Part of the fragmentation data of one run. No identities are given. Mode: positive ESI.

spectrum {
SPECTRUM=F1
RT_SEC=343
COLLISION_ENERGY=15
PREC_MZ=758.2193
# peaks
m/z: 758.2244 Int.: 4
m/z: 429.0890 Int.: 11
m/z: 415.0361 Int.: 8
m/z: 415.0261 Int.: 4
m/z: 356.0736 Int.: 7
m/z: 355.0742 Int.: 5
m/z: 355.0665 Int.: 14
m/z: 342.0225 Int.: 5
m/z: 342.0147 Int.: 7
m/z: 341.0168 Int.: 37
m/z: 327.9678 Int.: 5
m/z: 327.9619 Int.: 5
m/z: 326.9656 Int.: 17
m/z: 283.0480 Int.: 8
m/z: 282.0520 Int.: 30
m/z: 281.0507 Int.: 100
m/z: 266.9988 Int.: 8
m/z: 221.0842 Int.: 32
m/z: 207.0319 Int.: 23
m/z: 184.0733 Int.: 24
m/z: 149.0465 Int.: 7
m/z: 147.0660 Int.: 22
}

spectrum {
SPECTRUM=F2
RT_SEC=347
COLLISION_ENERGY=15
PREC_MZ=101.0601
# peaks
m/z: 100.5839 Int.: 53
m/z: 100.5321 Int.: 90
m/z: 100.4663 Int.: 41
m/z: 100.1249 Int.: 100
}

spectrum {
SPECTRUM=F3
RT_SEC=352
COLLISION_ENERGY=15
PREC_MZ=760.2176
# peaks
m/z: 760.2213 Int.: 15
m/z: 416.0360 Int.: 22
m/z: 415.0342 Int.: 14
m/z: 357.0641 Int.: 11
m/z: 356.0677 Int.: 17
m/z: 355.0736 Int.: 18
m/z: 343.0175 Int.: 14
m/z: 342.0208 Int.: 36
m/z: 341.0221 Int.: 33
m/z: 326.9651 Int.: 12
m/z: 284.0480 Int.: 13
m/z: 283.0511 Int.: 22
m/z: 283.0448 Int.: 23
m/z: 282.0497 Int.: 43
m/z: 281.0509 Int.: 100
m/z: 268.9924 Int.: 11
m/z: 221.0839 Int.: 35
m/z: 207.0337 Int.: 17
m/z: 184.0729 Int.: 43
m/z: 149.0450 Int.: 13
m/z: 148.0674 Int.: 11
m/z: 147.0664 Int.: 36
}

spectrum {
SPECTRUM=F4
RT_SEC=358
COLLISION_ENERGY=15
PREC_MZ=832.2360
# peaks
m/z: 832.2401 Int.: 11
m/z: 415.0341 Int.: 15
m/z: 400.9849 Int.: 15
m/z: 357.0653 Int.: 18
m/z: 356.0694 Int.: 30
m/z: 355.0693 Int.: 100
m/z: 342.0144 Int.: 8
m/z: 341.0168 Int.: 32
m/z: 326.9661 Int.: 9
m/z: 282.0506 Int.: 16
m/z: 281.0547 Int.: 42
m/z: 281.0474 Int.: 20
m/z: 268.0003 Int.: 8
m/z: 266.9993 Int.: 37
m/z: 223.0814 Int.: 9
m/z: 222.0846 Int.: 8
m/z: 221.0835 Int.: 42
m/z: 207.0343 Int.: 17
m/z: 207.0290 Int.: 10
m/z: 184.0728 Int.: 8
m/z: 149.0450 Int.: 8
m/z: 147.0662 Int.: 18
}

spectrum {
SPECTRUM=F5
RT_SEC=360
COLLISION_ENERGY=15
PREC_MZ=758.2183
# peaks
m/z: 758.2213 Int.: 19
m/z: 503.1061 Int.: 25
m/z: 430.0885 Int.: 7
m/z: 429.0943 Int.: 9
m/z: 429.0837 Int.: 11
m/z: 415.0358 Int.: 14
m/z: 357.0692 Int.: 7
m/z: 355.0706 Int.: 16
m/z: 342.0178 Int.: 6
m/z: 341.0180 Int.: 57
m/z: 326.9652 Int.: 19
m/z: 324.9911 Int.: 7
m/z: 283.0482 Int.: 19
m/z: 282.0555 Int.: 13
m/z: 282.0493 Int.: 26
m/z: 281.0516 Int.: 100
m/z: 266.9972 Int.: 11
m/z: 221.0851 Int.: 24
m/z: 207.0312 Int.: 24
m/z: 184.0739 Int.: 54
m/z: 149.0450 Int.: 8
m/z: 147.0661 Int.: 35
}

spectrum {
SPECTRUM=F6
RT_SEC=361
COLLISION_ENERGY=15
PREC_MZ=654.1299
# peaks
m/z: 654.1298 Int.: 100
m/z: 621.1703 Int.: 3
m/z: 621.1567 Int.: 3
m/z: 620.1654 Int.: 31
m/z: 619.1617 Int.: 81
m/z: 618.1558 Int.: 6
m/z: 617.1703 Int.: 2
m/z: 614.2619 Int.: 2
m/z: 603.1285 Int.: 3
m/z: 597.1186 Int.: 2
m/z: 561.1528 Int.: 9
m/z: 561.1357 Int.: 2
m/z: 560.1481 Int.: 31
m/z: 559.1418 Int.: 16
m/z: 558.1450 Int.: 2
m/z: 544.1142 Int.: 2
m/z: 502.1376 Int.: 4
m/z: 501.1404 Int.: 11
m/z: 501.1288 Int.: 3
m/z: 500.1275 Int.: 3
m/z: 136.0774 Int.: 2
m/z: 105.9524 Int.: 7
}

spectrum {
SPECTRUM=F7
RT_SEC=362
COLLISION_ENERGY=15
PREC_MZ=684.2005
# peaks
m/z: 684.2021 Int.: 11
m/z: 430.0833 Int.: 12
m/z: 429.0939 Int.: 21
m/z: 429.0831 Int.: 20
m/z: 400.9803 Int.: 16
m/z: 355.0766 Int.: 24
m/z: 355.0676 Int.: 27
m/z: 355.0616 Int.: 13
m/z: 343.0163 Int.: 19
m/z: 342.0223 Int.: 18
m/z: 342.0132 Int.: 26
m/z: 341.0162 Int.: 100
m/z: 325.9852 Int.: 11
m/z: 324.9873 Int.: 12
m/z: 324.9807 Int.: 9
m/z: 281.0533 Int.: 24
m/z: 267.0042 Int.: 17
m/z: 266.9960 Int.: 24
m/z: 223.0817 Int.: 12
m/z: 221.0857 Int.: 36
m/z: 207.0313 Int.: 39
m/z: 147.0659 Int.: 33
}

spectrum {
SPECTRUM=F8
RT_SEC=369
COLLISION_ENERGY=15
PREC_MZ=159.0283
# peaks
m/z: 147.8162 Int.: 69
m/z: 145.0889 Int.: 40
m/z: 131.0827 Int.: 40
m/z: 130.0640 Int.: 31
m/z: 115.0540 Int.: 71
m/z: 115.0388 Int.: 57
m/z: 104.0666 Int.: 100
m/z: 102.0938 Int.: 77
}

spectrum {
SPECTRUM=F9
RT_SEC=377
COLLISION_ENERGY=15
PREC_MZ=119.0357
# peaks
m/z: 119.0393 Int.: 100
m/z: 119.0322 Int.: 29
m/z: 107.0732 Int.: 43
}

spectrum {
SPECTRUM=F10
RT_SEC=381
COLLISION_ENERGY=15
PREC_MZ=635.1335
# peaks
m/z: 565.1582 Int.: 5
m/z: 443.0710 Int.: 4
m/z: 364.1892 Int.: 2
m/z: 347.9954 Int.: 3
m/z: 347.0006 Int.: 4
m/z: 346.9945 Int.: 7
m/z: 346.0042 Int.: 10
m/z: 344.9985 Int.: 52
m/z: 332.0395 Int.: 2
m/z: 329.6916 Int.: 2
m/z: 329.0255 Int.: 25
m/z: 311.0356 Int.: 13
m/z: 311.0281 Int.: 12
m/z: 247.0079 Int.: 2
m/z: 236.0228 Int.: 2
m/z: 235.0137 Int.: 100
m/z: 212.9613 Int.: 2
m/z: 193.0035 Int.: 6
m/z: 175.9890 Int.: 3
m/z: 174.9919 Int.: 22
}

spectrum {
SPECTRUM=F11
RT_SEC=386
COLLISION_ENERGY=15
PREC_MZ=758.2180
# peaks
m/z: 758.2178 Int.: 6
m/z: 504.1013 Int.: 5
m/z: 429.0894 Int.: 8
m/z: 417.0301 Int.: 5
m/z: 415.0378 Int.: 6
m/z: 355.0685 Int.: 21
m/z: 342.0177 Int.: 11
m/z: 341.0162 Int.: 49
m/z: 326.9647 Int.: 8
m/z: 324.9860 Int.: 12
m/z: 283.0519 Int.: 5
m/z: 283.0434 Int.: 5
m/z: 282.0520 Int.: 22
m/z: 281.0503 Int.: 100
m/z: 266.9999 Int.: 14
m/z: 222.0827 Int.: 9
m/z: 221.0888 Int.: 8
m/z: 221.0832 Int.: 24
m/z: 207.0334 Int.: 16
m/z: 184.0737 Int.: 46
m/z: 149.0470 Int.: 5
m/z: 147.0662 Int.: 24
}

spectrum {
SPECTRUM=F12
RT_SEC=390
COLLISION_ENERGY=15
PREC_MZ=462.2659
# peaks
m/z: 462.2650 Int.: 100
m/z: 338.2578 Int.: 21
m/z: 337.2536 Int.: 58
m/z: 337.2460 Int.: 26
m/z: 319.2442 Int.: 47
m/z: 227.1429 Int.: 31
m/z: 225.1636 Int.: 21
m/z: 213.1607 Int.: 22
m/z: 211.1498 Int.: 20
m/z: 210.1370 Int.: 23
m/z: 209.1322 Int.: 76
m/z: 185.1337 Int.: 32
m/z: 183.1177 Int.: 31
m/z: 171.1155 Int.: 23
m/z: 169.1022 Int.: 20
m/z: 159.1161 Int.: 31
m/z: 157.1018 Int.: 48
m/z: 145.1019 Int.: 25
m/z: 133.1014 Int.: 26
m/z: 126.0220 Int.: 60
m/z: 119.0860 Int.: 36
m/z: 105.0695 Int.: 21
}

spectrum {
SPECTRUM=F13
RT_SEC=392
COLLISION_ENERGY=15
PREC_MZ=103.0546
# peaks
m/z: 103.0542 Int.: 100
m/z: 100.9560 Int.: 18
m/z: 100.8493 Int.: 17
}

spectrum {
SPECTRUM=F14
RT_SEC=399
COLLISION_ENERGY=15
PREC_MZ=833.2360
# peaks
m/z: 833.2323 Int.: 8
m/z: 503.1064 Int.: 7
m/z: 429.0948 Int.: 7
m/z: 415.0403 Int.: 10
m/z: 401.9781 Int.: 7
m/z: 400.9861 Int.: 9
m/z: 357.0673 Int.: 13
m/z: 356.0700 Int.: 42
m/z: 355.0694 Int.: 100
m/z: 341.0166 Int.: 35
m/z: 283.0502 Int.: 23
m/z: 282.0536 Int.: 26
m/z: 281.0550 Int.: 18
m/z: 281.0478 Int.: 66
m/z: 267.9987 Int.: 12
m/z: 266.9988 Int.: 27
m/z: 223.0836 Int.: 9
m/z: 222.0817 Int.: 11
m/z: 221.0851 Int.: 44
m/z: 207.0329 Int.: 30
m/z: 184.0758 Int.: 9
m/z: 147.0663 Int.: 20
}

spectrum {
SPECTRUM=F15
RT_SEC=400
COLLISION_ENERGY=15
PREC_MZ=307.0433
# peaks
m/z: 307.0430 Int.: 21
m/z: 272.1650 Int.: 30
m/z: 266.9968 Int.: 17
m/z: 262.1771 Int.: 22
m/z: 250.9687 Int.: 17
m/z: 244.1116 Int.: 15
m/z: 241.8482 Int.: 18
m/z: 218.7877 Int.: 29
m/z: 214.1230 Int.: 20
m/z: 208.1318 Int.: 16
m/z: 207.0400 Int.: 15
m/z: 198.9056 Int.: 16
m/z: 195.1051 Int.: 20
m/z: 194.1125 Int.: 18
m/z: 178.9644 Int.: 17
m/z: 169.0740 Int.: 28
m/z: 162.0899 Int.: 17
m/z: 158.0869 Int.: 20
m/z: 158.0825 Int.: 100
m/z: 149.0938 Int.: 19
m/z: 130.0662 Int.: 46
m/z: 127.0358 Int.: 15
}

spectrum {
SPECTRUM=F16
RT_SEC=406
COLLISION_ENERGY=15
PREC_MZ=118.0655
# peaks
m/z: 118.0659 Int.: 64
m/z: 104.0590 Int.: 17
m/z: 104.0532 Int.: 10
m/z: 103.0544 Int.: 100
}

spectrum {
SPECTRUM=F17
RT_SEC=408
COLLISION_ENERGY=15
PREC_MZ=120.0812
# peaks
m/z: 120.0788 Int.: 27
m/z: 118.0655 Int.: 12
m/z: 104.0585 Int.: 8
m/z: 103.0561 Int.: 100
}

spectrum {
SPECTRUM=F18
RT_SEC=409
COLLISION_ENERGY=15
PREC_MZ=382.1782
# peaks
m/z: 187.0936 Int.: 3
m/z: 186.1037 Int.: 6
m/z: 186.0990 Int.: 5
m/z: 185.0982 Int.: 100
m/z: 170.0739 Int.: 4
m/z: 127.0340 Int.: 3
m/z: 127.0282 Int.: 5
m/z: 126.0250 Int.: 29
m/z: 125.0166 Int.: 6
m/z: 114.0262 Int.: 3
}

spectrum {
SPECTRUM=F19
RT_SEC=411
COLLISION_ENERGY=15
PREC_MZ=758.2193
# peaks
m/z: 758.2155 Int.: 12
m/z: 503.1076 Int.: 9
m/z: 431.0874 Int.: 10
m/z: 429.0878 Int.: 16
m/z: 416.0350 Int.: 13
m/z: 415.0342 Int.: 22
m/z: 355.0686 Int.: 19
m/z: 342.0204 Int.: 18
m/z: 341.0159 Int.: 60
m/z: 327.9683 Int.: 8
m/z: 326.9715 Int.: 12
m/z: 324.9794 Int.: 9
m/z: 282.0533 Int.: 15
m/z: 282.0444 Int.: 11
m/z: 281.0507 Int.: 100
m/z: 266.9991 Int.: 15
m/z: 221.0890 Int.: 9
m/z: 221.0826 Int.: 21
m/z: 207.0318 Int.: 21
m/z: 184.0736 Int.: 63
m/z: 147.0658 Int.: 28
m/z: 125.0005 Int.: 9
}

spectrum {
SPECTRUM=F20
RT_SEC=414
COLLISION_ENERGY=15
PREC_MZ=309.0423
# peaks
m/z: 305.7806 Int.: 49
m/z: 294.9529 Int.: 68
m/z: 271.8473 Int.: 52
m/z: 271.1652 Int.: 100
m/z: 262.1838 Int.: 62
m/z: 260.1176 Int.: 63
m/z: 257.9088 Int.: 89
m/z: 240.8768 Int.: 64
m/z: 228.1364 Int.: 56
m/z: 216.1292 Int.: 55
m/z: 212.9536 Int.: 49
m/z: 211.1225 Int.: 59
m/z: 181.0141 Int.: 55
m/z: 180.0656 Int.: 55
m/z: 172.9638 Int.: 70
m/z: 157.1116 Int.: 63
m/z: 153.8756 Int.: 61
m/z: 149.0970 Int.: 49
m/z: 135.0459 Int.: 48
m/z: 133.1717 Int.: 60
m/z: 121.1023 Int.: 60
m/z: 112.0445 Int.: 54
}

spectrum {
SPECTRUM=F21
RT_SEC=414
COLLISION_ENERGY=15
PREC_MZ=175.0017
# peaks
m/z: 162.0356 Int.: 55
m/z: 158.0680 Int.: 38
m/z: 153.8115 Int.: 36
m/z: 152.0523 Int.: 38
m/z: 149.0850 Int.: 36
m/z: 137.0494 Int.: 57
m/z: 132.1571 Int.: 55
m/z: 132.0780 Int.: 69
m/z: 132.0448 Int.: 100
m/z: 129.0761 Int.: 62
m/z: 128.0604 Int.: 83
m/z: 118.0488 Int.: 48
m/z: 112.0778 Int.: 36
m/z: 108.0438 Int.: 45
m/z: 107.0389 Int.: 88
m/z: 103.0568 Int.: 45
m/z: 102.0346 Int.: 98
}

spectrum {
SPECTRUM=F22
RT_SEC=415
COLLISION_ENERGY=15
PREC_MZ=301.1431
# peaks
m/z: 255.1155 Int.: 7
m/z: 213.2376 Int.: 12
m/z: 212.2393 Int.: 100
m/z: 212.2340 Int.: 36
m/z: 203.1398 Int.: 7
m/z: 199.0530 Int.: 9
m/z: 186.1151 Int.: 7
m/z: 183.1169 Int.: 7
m/z: 182.0848 Int.: 18
m/z: 180.1041 Int.: 12
m/z: 171.1059 Int.: 7
m/z: 170.0471 Int.: 12
m/z: 170.0148 Int.: 18
m/z: 168.0110 Int.: 11
m/z: 142.0756 Int.: 10
m/z: 140.0408 Int.: 8
m/z: 135.0814 Int.: 7
m/z: 135.0385 Int.: 6
m/z: 132.0758 Int.: 6
m/z: 122.0289 Int.: 17
m/z: 119.0828 Int.: 11
m/z: 108.0123 Int.: 9
}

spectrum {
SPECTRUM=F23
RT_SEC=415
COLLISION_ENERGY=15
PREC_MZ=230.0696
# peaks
m/z: 215.1363 Int.: 52
m/z: 203.1310 Int.: 74
m/z: 201.0717 Int.: 61
m/z: 200.0812 Int.: 65
m/z: 189.0972 Int.: 52
m/z: 177.1312 Int.: 48
m/z: 172.0321 Int.: 70
m/z: 171.0917 Int.: 48
m/z: 159.1151 Int.: 59
m/z: 159.0818 Int.: 48
m/z: 155.1169 Int.: 57
m/z: 153.0259 Int.: 74
m/z: 150.0766 Int.: 60
m/z: 149.0265 Int.: 52
m/z: 148.1041 Int.: 50
m/z: 147.0754 Int.: 59
m/z: 146.1085 Int.: 46
m/z: 140.0396 Int.: 46
m/z: 129.0728 Int.: 100
m/z: 129.0575 Int.: 52
m/z: 124.0461 Int.: 50
m/z: 104.0488 Int.: 57
}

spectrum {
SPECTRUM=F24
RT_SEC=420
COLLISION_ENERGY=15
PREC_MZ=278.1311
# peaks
m/z: 240.9902 Int.: 2
m/z: 219.0582 Int.: 7
m/z: 202.0504 Int.: 7
m/z: 201.0462 Int.: 100
m/z: 183.0359 Int.: 9
m/z: 177.0078 Int.: 3
m/z: 174.0600 Int.: 2
m/z: 173.0513 Int.: 12
m/z: 171.0357 Int.: 5
m/z: 150.0813 Int.: 5
m/z: 150.0769 Int.: 18
m/z: 148.1138 Int.: 2
m/z: 133.0221 Int.: 3
m/z: 132.0815 Int.: 2
m/z: 129.0681 Int.: 4
m/z: 128.0627 Int.: 2
m/z: 120.0826 Int.: 4
}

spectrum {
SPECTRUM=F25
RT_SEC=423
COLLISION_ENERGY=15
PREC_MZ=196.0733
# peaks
m/z: 196.0693 Int.: 44
m/z: 194.0860 Int.: 27
m/z: 184.0491 Int.: 15
m/z: 181.0673 Int.: 26
m/z: 180.1597 Int.: 22
m/z: 168.0833 Int.: 100
m/z: 167.0853 Int.: 55
m/z: 166.0157 Int.: 25
m/z: 165.0660 Int.: 23
m/z: 153.0491 Int.: 38
m/z: 152.0645 Int.: 16
m/z: 151.0864 Int.: 21
m/z: 149.1050 Int.: 15
m/z: 144.0657 Int.: 16
m/z: 144.0532 Int.: 26
m/z: 139.0937 Int.: 26
m/z: 138.9879 Int.: 35
m/z: 131.0653 Int.: 19
m/z: 121.0808 Int.: 34
m/z: 121.0748 Int.: 20
m/z: 112.0603 Int.: 15
m/z: 109.0516 Int.: 15
}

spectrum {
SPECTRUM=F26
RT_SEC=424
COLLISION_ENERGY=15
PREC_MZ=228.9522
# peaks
m/z: 217.0732 Int.: 69
m/z: 210.0930 Int.: 43
m/z: 192.9797 Int.: 43
m/z: 190.9838 Int.: 43
m/z: 186.1289 Int.: 41
m/z: 185.1046 Int.: 67
m/z: 182.1148 Int.: 56
m/z: 171.9735 Int.: 61
m/z: 170.1082 Int.: 59
m/z: 159.1128 Int.: 100
m/z: 156.0774 Int.: 46
m/z: 154.0653 Int.: 57
m/z: 148.0859 Int.: 48
m/z: 148.0727 Int.: 44
m/z: 145.0539 Int.: 85
m/z: 140.1086 Int.: 57
m/z: 127.0578 Int.: 43
m/z: 123.0644 Int.: 45
m/z: 123.0572 Int.: 58
m/z: 119.0875 Int.: 52
m/z: 116.0725 Int.: 56
m/z: 112.1114 Int.: 50
}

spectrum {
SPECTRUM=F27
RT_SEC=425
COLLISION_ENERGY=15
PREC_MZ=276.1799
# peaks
m/z: 276.1807 Int.: 4
m/z: 235.0320 Int.: 15
m/z: 219.0600 Int.: 5
m/z: 205.1165 Int.: 3
m/z: 202.0496 Int.: 4
m/z: 201.0463 Int.: 100
m/z: 193.0189 Int.: 8
m/z: 183.0399 Int.: 4
m/z: 183.0345 Int.: 4
m/z: 175.0128 Int.: 6
m/z: 174.0164 Int.: 4
m/z: 173.0507 Int.: 12
m/z: 171.0335 Int.: 8
m/z: 147.0435 Int.: 9
m/z: 144.1030 Int.: 12
m/z: 136.0748 Int.: 5
m/z: 136.0295 Int.: 4
m/z: 135.0865 Int.: 3
m/z: 120.0819 Int.: 5
m/z: 119.0482 Int.: 4
m/z: 107.0049 Int.: 4
m/z: 103.0390 Int.: 3
}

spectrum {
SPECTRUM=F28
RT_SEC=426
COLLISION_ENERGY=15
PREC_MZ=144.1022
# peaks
m/z: 144.1022 Int.: 100
m/z: 102.0555 Int.: 3
}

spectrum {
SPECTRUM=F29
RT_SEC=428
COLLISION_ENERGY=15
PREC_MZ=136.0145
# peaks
m/z: 119.8821 Int.: 22
m/z: 119.0350 Int.: 100
m/z: 111.0399 Int.: 19
m/z: 110.0345 Int.: 63
m/z: 109.0111 Int.: 30
}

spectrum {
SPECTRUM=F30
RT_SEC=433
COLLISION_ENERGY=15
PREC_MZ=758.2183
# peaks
m/z: 737.4156 Int.: 11
m/z: 503.1051 Int.: 12
m/z: 475.1661 Int.: 8
m/z: 431.0912 Int.: 9
m/z: 429.0900 Int.: 19
m/z: 415.0368 Int.: 15
m/z: 355.0678 Int.: 10
m/z: 342.0164 Int.: 13
m/z: 341.0171 Int.: 54
m/z: 327.9632 Int.: 11
m/z: 326.9679 Int.: 19
m/z: 299.0581 Int.: 10
m/z: 283.0449 Int.: 11
m/z: 282.0505 Int.: 18
m/z: 281.0511 Int.: 100
m/z: 266.9995 Int.: 22
m/z: 266.9951 Int.: 9
m/z: 221.0834 Int.: 31
m/z: 207.0317 Int.: 17
m/z: 184.0735 Int.: 55
m/z: 149.0445 Int.: 20
m/z: 147.0662 Int.: 21
}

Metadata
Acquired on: Waters SYNAPT G2-S
